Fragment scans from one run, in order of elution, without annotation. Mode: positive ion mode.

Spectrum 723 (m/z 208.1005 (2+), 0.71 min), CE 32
56.0498 (2), 60.0559 (3), 70.0653 (6), 84.0445 (100), 85.0478 (3), 102.0546 (4), 112.0865 (4), 115.0866 (2), 116.0714 (11), 129.0658 (2), 130.0973 (2), 143.5790 (4), 154.0620 (5), 158.0932 (3), 167.0820 (2), 175.1188 (22), 176.0931 (2), 181.0970 (2), 195.0778 (2), 199.0952 (3), 213.0847 (2), 227.1006 (4), 251.1176 (2), 252.0997 (2), 269.1244 (4), 286.1511 (35), 287.1489 (5), 304.1612 (15)

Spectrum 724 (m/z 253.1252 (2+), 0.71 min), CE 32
56.0498 (3), 70.0652 (3), 74.0601 (7), 83.0605 (1), 84.0444 (6), 84.0809 (5), 93.0451 (1), 102.0553 (2), 110.0715 (100), 111.0751 (5), 116.0707 (14), 129.1024 (4), 130.0864 (3), 138.0663 (7), 147.1129 (4), 156.0770 (18), 162.1033 (1), 166.0601 (2), 185.0925 (1), 203.1037 (2), 207.1248 (1), 225.0902 (1), 235.1191 (79), 236.1219 (10), 258.1443 (3), 276.1552 (1), 387.1869 (4), 405.1960 (1)

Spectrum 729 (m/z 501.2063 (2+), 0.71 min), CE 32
84.0442 (3), 84.0809 (11), 88.0397 (5), 110.0715 (25), 129.1023 (9), 133.0607 (11), 195.0891 (3), 227.0676 (2), 244.0915 (4), 276.1555 (3), 326.1332 (3), 345.1653 (3), 385.6956 (4), 427.6786 (14), 428.1769 (5), 434.6879 (3), 435.1861 (6), 436.6801 (5), 443.6921 (7), 482.2188 (4), 492.2071 (12), 492.7006 (7), 501.2078 (100), 518.3019 (2), 611.2587 (2), 629.2711 (4), 726.2603 (3), 758.3150 (4)

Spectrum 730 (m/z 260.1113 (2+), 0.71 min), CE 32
70.0290 (35), 70.0651 (11), 84.0444 (21), 84.0808 (19), 85.0285 (10), 85.0842 (10), 86.0602 (19), 87.0554 (45), 88.0394 (93), 98.9844 (69), 99.0074 (22), 104.1073 (14), 106.0499 (35), 112.0870 (11), 116.0705 (11), 124.0393 (12), 130.0498 (24), 147.0768 (14), 173.0210 (72), 175.1193 (65), 207.5908 (34), 208.0901 (10), 221.5878 (19), 230.5936 (32), 243.0851 (12), 290.1463 (100), 291.1472 (12), 405.1730 (18)

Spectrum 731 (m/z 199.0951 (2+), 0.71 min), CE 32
70.0654 (7), 74.0967 (10), 84.0445 (100), 84.0806 (3), 85.0279 (3), 85.0482 (3), 88.0393 (6), 96.0443 (4), 100.0756 (4), 112.0872 (6), 115.0868 (4), 116.0709 (9), 132.9593 (7), 136.0391 (3), 139.0496 (4), 144.9581 (3), 154.0627 (6), 163.0871 (2), 170.9146 (6), 175.1193 (4), 181.0617 (17), 181.0983 (4), 188.9248 (5), 227.1023 (6), 252.0980 (3), 269.1248 (5), 286.1513 (39), 287.1531 (5)

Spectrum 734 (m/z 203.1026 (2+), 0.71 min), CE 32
70.0286 (4), 70.0650 (7), 84.0446 (20), 84.0811 (15), 88.0867 (6), 100.0393 (3), 102.0555 (3), 112.1122 (60), 115.0859 (4), 116.0707 (15), 125.5811 (5), 126.0548 (5), 129.1023 (5), 129.1389 (100), 130.0502 (11), 130.0862 (5), 133.0970 (6), 138.0558 (11), 144.0657 (4), 147.1127 (4), 148.5839 (6), 158.1280 (5), 162.5813 (5), 168.0664 (3), 171.5870 (5), 172.1075 (7), 185.5847 (4), 194.5888 (3)

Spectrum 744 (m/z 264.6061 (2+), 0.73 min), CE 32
70.0289 (14), 84.0446 (27), 88.0394 (59), 110.0716 (46), 130.0499 (10), 132.0770 (38), 133.0607 (18), 136.0394 (15), 148.0599 (10), 149.0639 (11), 156.0771 (47), 186.0573 (12), 189.5742 (20), 198.5800 (20), 204.0683 (9), 215.5723 (8), 217.0770 (19), 217.5709 (11), 221.1027 (12), 226.0822 (100), 226.5832 (18), 229.5688 (11), 246.0848 (9), 247.0872 (13), 249.0975 (22), 267.1085 (29), 285.1196 (8), 396.1518 (18)

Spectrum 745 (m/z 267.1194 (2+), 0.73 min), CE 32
70.0653 (22), 84.0445 (45), 87.0552 (54), 110.0719 (23), 112.0872 (26), 136.0392 (44), 156.0775 (20), 167.0454 (18), 169.5765 (29), 175.1191 (100), 201.0936 (18), 206.0856 (29), 209.0805 (21), 211.0768 (20), 215.0904 (38), 220.0818 (48), 221.1032 (23), 228.5952 (42), 229.0891 (28), 232.0824 (41), 249.1009 (49), 250.0930 (60), 255.1084 (17), 261.0495 (16), 272.1339 (16), 290.1467 (68), 419.1884 (19), 457.1653 (18)

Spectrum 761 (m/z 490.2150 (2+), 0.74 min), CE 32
84.0446 (7), 84.0811 (22), 88.0391 (10), 102.0548 (4), 110.0715 (33), 115.0513 (4), 129.1027 (21), 133.0611 (24), 148.0609 (5), 167.0927 (8), 195.0871 (13), 226.0831 (4), 227.0677 (4), 244.0935 (15), 266.1589 (7), 276.1536 (12), 314.1368 (6), 350.6650 (4), 416.6833 (14), 417.1925 (7), 423.6985 (4), 424.1887 (7), 425.6902 (5), 432.7016 (7), 481.2126 (11), 481.7081 (10), 490.2152 (100), 607.2991 (5)

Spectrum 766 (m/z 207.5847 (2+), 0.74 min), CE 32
56.0498 (5), 84.0445 (60), 85.0286 (7), 102.0556 (5), 110.0715 (27), 130.0490 (16), 132.9587 (4), 134.0585 (6), 139.0688 (3), 141.0633 (3), 144.0613 (4), 153.0660 (100), 153.5666 (12), 156.0770 (33), 160.9542 (3), 162.0709 (3), 167.0629 (26), 167.5654 (5), 176.0682 (18), 176.5719 (3), 190.0661 (36), 190.1039 (3), 190.5680 (4), 199.0706 (11), 221.1033 (12), 249.0990 (17), 267.1088 (21), 285.1196 (5)

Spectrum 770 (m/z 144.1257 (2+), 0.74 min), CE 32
55.0182 (7), 55.0545 (6), 69.0338 (20), 70.0649 (11), 71.0488 (15), 72.0447 (19), 72.0808 (35), 80.0491 (6), 81.0338 (15), 83.0128 (7), 83.0492 (14), 84.0441 (9), 96.0443 (11), 97.0284 (10), 98.0233 (11), 98.0602 (58), 99.0441 (49), 100.0758 (100), 101.0233 (6), 101.0784 (5), 109.0288 (21), 112.1125 (5), 114.0547 (5), 116.0710 (6), 117.1032 (5), 126.0550 (41), 171.1497 (12), 188.1758 (6)

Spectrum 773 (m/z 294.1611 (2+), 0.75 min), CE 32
84.0446 (7), 84.0808 (60), 101.1073 (3), 102.0552 (5), 129.1024 (83), 130.0862 (14), 130.1060 (4), 132.0655 (15), 133.0691 (13), 139.0869 (4), 147.1128 (14), 160.0606 (25), 161.0638 (35), 195.1137 (4), 215.9959 (3), 216.1342 (4), 222.1251 (6), 223.1070 (5), 230.1356 (3), 234.1454 (6), 240.1335 (10), 276.1518 (3), 285.1563 (6), 285.6518 (3), 291.1630 (4), 294.1620 (100), 348.1878 (26), 459.2148 (3)

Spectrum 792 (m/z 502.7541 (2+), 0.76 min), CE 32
84.0446 (16), 84.0809 (41), 101.0709 (4), 102.0554 (8), 129.0678 (3), 129.1024 (100), 130.0503 (14), 130.1062 (4), 147.0767 (21), 186.1235 (14), 195.0773 (4), 200.1032 (4), 217.0837 (8), 231.0988 (6), 234.1083 (16), 240.1357 (6), 241.0812 (4), 290.1464 (9), 373.7107 (10), 419.2282 (12), 422.2066 (4), 438.2322 (6), 440.2096 (9), 493.7498 (73), 494.2485 (34), 502.7550 (90), 618.3320 (10), 746.4219 (4)

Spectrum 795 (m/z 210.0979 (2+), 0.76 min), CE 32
56.0499 (4), 60.0559 (4), 70.0653 (12), 84.0446 (100), 84.0809 (9), 85.0281 (6), 88.0390 (5), 102.0549 (4), 112.0867 (10), 115.5660 (5), 116.0703 (7), 130.0291 (5), 130.0502 (76), 136.0387 (7), 148.5714 (16), 154.0506 (7), 155.5797 (7), 158.0915 (7), 169.5765 (24), 170.0795 (4), 175.1193 (46), 178.5819 (34), 179.0831 (6), 195.0777 (4), 201.5834 (16), 255.1098 (25), 273.1225 (6), 290.1469 (45)

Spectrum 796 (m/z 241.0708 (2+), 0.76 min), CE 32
84.0445 (100), 102.0551 (2), 130.0501 (64), 167.0818 (2), 195.0766 (3), 213.0873 (1), 223.0715 (2)

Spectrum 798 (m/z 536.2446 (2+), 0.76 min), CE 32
83.0606 (3), 84.0810 (6), 110.0714 (32), 115.0874 (3), 129.1019 (3), 136.0873 (5), 175.1197 (4), 225.1027 (4), 253.0972 (11), 277.0029 (3), 315.0491 (27), 321.6550 (6), 333.0600 (14), 385.6975 (16), 386.2081 (7), 390.2143 (4), 416.1022 (9), 434.2152 (3), 443.2130 (15), 443.7088 (5), 472.2000 (7), 500.7253 (8), 505.2359 (7), 518.2959 (7), 527.2433 (15), 527.7353 (10), 536.2499 (100), 633.3381 (10)

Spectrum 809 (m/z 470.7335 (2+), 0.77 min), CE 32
84.0444 (5), 84.0812 (3), 88.0394 (8), 110.0715 (21), 129.1020 (6), 133.0611 (19), 195.0885 (2), 197.1033 (3), 218.1500 (3), 221.1020 (3), 227.0662 (4), 244.0934 (9), 249.0981 (3), 284.6692 (7), 340.1843 (3), 342.2238 (2), 404.2094 (3), 404.7068 (6), 405.2069 (2), 413.2200 (6), 426.2114 (4), 431.2748 (10), 435.2152 (3), 461.7286 (3), 462.2212 (7), 470.7338 (100), 568.3337 (9), 697.3767 (4)

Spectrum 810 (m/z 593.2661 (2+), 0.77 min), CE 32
84.0809 (3), 87.0553 (4), 110.0716 (20), 115.0868 (2), 129.1021 (3), 141.0662 (3), 159.0766 (12), 175.1190 (2), 187.0715 (5), 253.0930 (5), 385.6997 (8), 386.1990 (2), 390.2146 (5), 500.2300 (3), 505.2351 (4), 518.3068 (6), 520.2106 (2), 520.7084 (2), 529.2198 (7), 529.7196 (3), 535.7527 (6), 536.2626 (2), 584.2613 (8), 584.7562 (9), 585.2532 (3), 593.2673 (100), 633.3343 (6), 770.3898 (4)

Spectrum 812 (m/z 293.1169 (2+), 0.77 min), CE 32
70.0288 (6), 84.0444 (14), 86.0599 (3), 88.0395 (29), 110.0715 (23), 114.0550 (5), 132.0657 (44), 133.0609 (12), 136.0399 (4), 160.0606 (100), 213.0984 (11), 218.0848 (8), 221.1034 (8), 227.0950 (7), 244.0917 (3), 245.5874 (9), 246.0828 (7), 247.0906 (3), 249.0996 (9), 254.5931 (38), 255.0945 (7), 267.1086 (4), 275.1623 (3), 275.5989 (4), 284.6036 (4), 324.1313 (10), 342.1418 (7), 453.1738 (8)

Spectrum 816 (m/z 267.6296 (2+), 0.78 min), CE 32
56.0498 (3), 70.0653 (2), 74.0601 (13), 84.0445 (21), 95.0604 (3), 102.0550 (3), 110.0715 (73), 111.0750 (3), 112.0878 (2), 116.0708 (3), 140.0708 (2), 156.0771 (58), 157.0802 (4), 158.0932 (2), 166.0614 (10), 175.1194 (7), 176.0821 (31), 177.0853 (3), 203.1026 (5), 204.0766 (9), 221.1034 (70), 222.1064 (8), 228.0982 (2), 231.0924 (3), 249.0984 (100), 250.1012 (14), 304.1618 (10), 433.2049 (6)

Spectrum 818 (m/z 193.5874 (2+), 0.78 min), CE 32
56.0500 (19), 58.0656 (8), 74.0602 (27), 84.0445 (48), 84.0809 (13), 85.0761 (10), 95.0609 (7), 102.0549 (15), 110.0717 (38), 112.1123 (50), 116.0657 (19), 120.0655 (7), 129.1386 (17), 130.0638 (100), 130.5647 (14), 139.0685 (37), 144.0608 (18), 153.0659 (70), 153.5676 (9), 156.0645 (11), 162.0718 (9), 164.9853 (7), 174.0763 (29), 176.0827 (73), 185.1301 (6), 204.0762 (18), 239.1147 (8), 305.1211 (10)

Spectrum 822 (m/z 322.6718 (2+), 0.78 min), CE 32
84.0444 (7), 84.0809 (45), 129.1025 (100), 130.1049 (5), 153.1029 (4), 171.1146 (3), 173.9847 (6), 174.9687 (4), 185.9849 (8), 197.9853 (5), 198.1219 (4), 204.1335 (7), 215.9959 (16), 216.1352 (5), 222.1236 (5), 223.1079 (3), 239.9951 (3), 240.1351 (11), 276.0172 (13), 285.1564 (3), 294.0261 (3), 313.6665 (3), 314.1592 (6), 322.6721 (79), 405.2078 (17), 406.2036 (3), 423.1979 (3), 441.2065 (3)

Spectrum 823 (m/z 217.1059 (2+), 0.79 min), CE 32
70.0650 (13), 72.0808 (11), 84.0445 (100), 84.0812 (11), 85.0280 (9), 102.0557 (10), 112.0867 (8), 116.0706 (9), 122.0602 (6), 129.5818 (13), 130.0502 (47), 143.5794 (11), 144.0706 (7), 158.0931 (7), 162.5875 (41), 163.0882 (6), 168.0652 (7), 170.9143 (15), 175.1191 (60), 176.5850 (13), 185.5897 (27), 188.9239 (5), 199.5876 (20), 208.5925 (20), 241.1300 (8), 286.1530 (12), 287.1380 (7), 304.1613 (28)

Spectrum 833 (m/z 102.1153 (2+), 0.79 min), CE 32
56.0498 (100), 57.0340 (5), 57.0578 (21), 58.0654 (34), 60.0447 (42), 60.0809 (2), 70.0655 (4), 70.1529 (1), 71.0731 (93), 71.5750 (8), 71.9520 (4), 72.0809 (48), 73.0846 (2), 74.0601 (3), 84.0447 (19), 84.0808 (19), 84.9598 (40), 85.0287 (18), 85.0647 (2), 85.0887 (44), 85.5904 (5), 87.0679 (17), 112.1123 (37), 113.1156 (3), 129.1393 (5), 199.2659 (1)

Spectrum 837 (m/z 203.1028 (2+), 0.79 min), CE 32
58.0655 (2), 60.0447 (1), 72.0806 (2), 84.0445 (10), 84.0809 (12), 102.0549 (2), 112.1122 (56), 114.0667 (3), 115.0700 (4), 116.0706 (6), 126.0552 (14), 129.1388 (100), 130.0505 (5), 138.0548 (4), 140.0708 (1), 142.0506 (1), 144.0666 (3), 147.1131 (1), 148.5839 (3), 163.0727 (2), 168.0647 (2), 171.5860 (4), 185.0913 (1)

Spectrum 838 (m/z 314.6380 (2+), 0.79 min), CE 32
70.0291 (28), 84.0443 (54), 84.0805 (29), 88.0394 (100), 110.0714 (92), 129.1041 (27), 133.0611 (31), 145.2286 (18), 213.0849 (20), 270.1422 (27), 282.8000 (75), 283.1320 (35), 284.6691 (46), 331.6606 (21), 340.1875 (28), 349.1936 (18), 418.2105 (26), 431.2766 (27), 513.3204 (19)

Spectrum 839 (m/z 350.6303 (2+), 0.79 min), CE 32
84.0446 (26), 84.0809 (11), 110.0716 (100), 126.0557 (30), 129.1025 (26), 130.0507 (20), 130.0865 (17), 138.0561 (20), 141.0660 (8), 147.0757 (41), 151.0860 (7), 164.0829 (7), 168.0666 (11), 176.3793 (6), 186.0756 (8), 204.0894 (18), 236.0652 (7), 253.0935 (37), 336.9353 (8), 340.1292 (8), 368.1208 (20), 399.1615 (14), 399.9719 (6), 483.1469 (16), 514.1856 (14), 629.2128 (37), 630.2166 (10)

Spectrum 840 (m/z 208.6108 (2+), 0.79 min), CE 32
62.0602 (41), 70.0650 (44), 84.0447 (100), 84.0807 (49), 85.0288 (21), 86.0593 (23), 89.9396 (14), 102.0553 (16), 102.9475 (15), 104.0715 (14), 104.9629 (28), 116.0705 (19), 127.0868 (14), 128.0698 (26), 129.1020 (41), 130.0500 (15), 154.0863 (14), 166.9814 (25), 172.0952 (28), 175.1200 (24), 180.0984 (68), 190.1063 (46), 190.9478 (15), 190.9809 (78), 227.0229 (27), 229.0014 (22), 262.1366 (21), 286.1511 (17)

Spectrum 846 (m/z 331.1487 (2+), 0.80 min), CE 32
50.1237 (31), 50.6288 (32), 69.9794 (30), 70.2886 (28), 84.0442 (100), 84.0806 (87), 87.0548 (49), 88.0395 (63), 98.9838 (39), 110.0717 (81), 129.1015 (39), 134.0441 (38), 145.0980 (48), 156.0777 (44), 213.7147 (31), 217.9760 (51), 225.0567 (43), 238.1198 (31), 256.1281 (45), 287.0588 (39), 317.1554 (38), 323.1396 (35), 417.2107 (34)

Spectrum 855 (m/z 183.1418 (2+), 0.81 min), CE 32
58.0655 (39), 61.0284 (24), 69.0336 (100), 72.0811 (18), 83.0490 (31), 84.0810 (52), 85.0283 (45), 87.0442 (22), 89.0076 (27), 97.0282 (26), 98.0963 (52), 99.0442 (22), 103.1234 (27), 111.0024 (20), 111.0444 (34), 112.1121 (97), 115.0050 (28), 124.0104 (30), 125.0002 (47), 126.6065 (36), 129.0542 (41), 129.1386 (67), 130.9821 (69), 134.0050 (25), 137.0000 (22), 147.6138 (20), 158.0819 (21), 176.0909 (25)

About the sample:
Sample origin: Homo sapiens
Instrument: Thermo Q Exactive HF-X Orbitrap
Study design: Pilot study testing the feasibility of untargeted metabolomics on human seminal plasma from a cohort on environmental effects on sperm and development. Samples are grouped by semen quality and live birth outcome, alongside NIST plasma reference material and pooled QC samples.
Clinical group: low semen quality
Birth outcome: Not-live birth
Material: seminal plasma
Run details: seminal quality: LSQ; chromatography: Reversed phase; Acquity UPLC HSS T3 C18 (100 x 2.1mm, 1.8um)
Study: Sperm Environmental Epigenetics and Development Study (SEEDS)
